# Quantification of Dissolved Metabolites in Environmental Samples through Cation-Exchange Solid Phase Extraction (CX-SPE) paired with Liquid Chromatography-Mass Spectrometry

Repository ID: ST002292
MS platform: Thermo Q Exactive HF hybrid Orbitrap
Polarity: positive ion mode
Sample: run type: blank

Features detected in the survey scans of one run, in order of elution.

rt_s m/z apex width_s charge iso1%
268 406.056 1.6e4 4 - -
268 388.210 1.4e4 11 - -
268 474.144 2.5e4 46 - -
268 136.971 2.4e4 18 - -
268 202.216 1.8e4 12 - -
268 281.149 1.8e4 25 - -
268 214.180 1.6e4 9 - -
268 304.175 1.5e4 8 - -
269 279.159 2.1e4 10 - -
269 113.060 2.1e4 35 - -
269 108.045 1.3e4 7 - -
270 182.118 1.7e4 17 - -
270 170.129 1.6e4 14 - -
270 73.085 1.5e4 10 - -
271 245.078 2.4e4 157 - -
271 158.118 2.2e4 27 - -
271 140.959 1.8e4 36 - -
272 282.030 7.1e4 351 - -
272 504.123 2.0e4 24 - -
272 210.185 1.8e4 34 - -
272 314.017 1.4e4 4 - -
273 421.233 1.9e4 10 - -
273 227.525 1.8e4 12 - -
273 127.061 1.4e4 11 - -
274 177.113 2.3e4 33 - -
274 412.992 2.2e4 24 - -
274 141.066 2.0e4 23 - -
274 165.139 1.8e4 13 - -
275 310.045 1.2e5 341 - -
275 123.081 2.6e4 55 - -
275 151.032 2.6e4 119 - -
275 318.300 2.5e4 98 - -
275 405.134 2.3e4 33 - -
275 185.128 1.9e4 5 - -
276 105.045 1.2e5 7 - -
276 381.109 2.1e4 13 - -
276 91.042 2.0e4 20 - -
276 358.162 2.0e4 41 - -
276 140.071 1.8e4 7 - -
276 289.248 1.8e4 9 - -
276 191.129 1.7e4 11 - -
276 242.284 1.5e4 18 - -
277 275.103 1.7e4 22 - -
277 174.112 1.6e4 9 - -
278 213.094 1.2e5 34 - -
278 302.138 1.9e4 15 - -
278 261.121 1.8e4 39 - -
278 95.050 1.8e4 16 - -
278 178.986 1.7e4 17 - -
278 216.124 1.7e4 22 - -
278 88.022 1.7e4 11 - -
278 524.216 1.3e4 9 - -
279 512.503 3.1e4 55 - -
279 179.118 2.9e4 130 - -
279 224.100 2.7e4 330 - -
279 121.029 2.6e4 123 - -
279 209.128 2.2e4 16 - -
279 663.453 2.2e4 12 - -
279 145.097 2.0e4 10 - -
280 227.183 2.7e4 75 - -
280 215.103 2.0e4 89 - -
280 180.113 1.9e4 9 - -
280 331.186 1.9e4 13 - -
280 493.326 1.9e4 45 - -
280 152.118 1.7e4 8 - -
280 392.191 1.6e4 9 - -
281 117.066 4.1e4 26 - -
281 121.076 1.6e4 14 - -
282 126.077 2.7e4 9 - -
282 234.185 2.2e4 20 - -
282 179.064 1.8e4 38 - -
283 352.321 1.7e4 13 - -
283 349.993 1.6e4 10 - -
284 485.180 1.5e4 5 - -
285 717.127 2.2e4 16 - -
285 381.109 2.1e4 15 - -
285 299.160 1.9e4 66 - -
285 695.144 1.5e4 6 - -
285 401.248 4.3e4 44 - -
286 170.096 1.6e4 5 - -
286 242.284 1.6e4 7 - -
286 148.112 1.6e4 10 - -
286 163.086 1.5e4 9 - -
286 140.071 1.5e4 11 - -
287 181.033 2.4e4 25 - -
287 158.081 2.0e4 14 - -
287 461.139 2.0e4 9 - -
288 61.068 1.9e4 12 - -
289 261.160 2.0e4 48 - -
290 164.136 2.1e4 20 - -
290 101.108 2.1e4 42 - -
290 230.118 2.0e4 22 - -
291 308.197 1.9e4 31 - -
291 181.170 1.4e4 7 - -
292 312.040 1.7e4 11 - -
292 398.994 1.6e4 13 - -
292 289.176 1.4e4 10 - -
293 217.107 2.1e4 71 - -
293 240.142 1.8e4 5 - -
293 432.280 1.6e4 13 - -
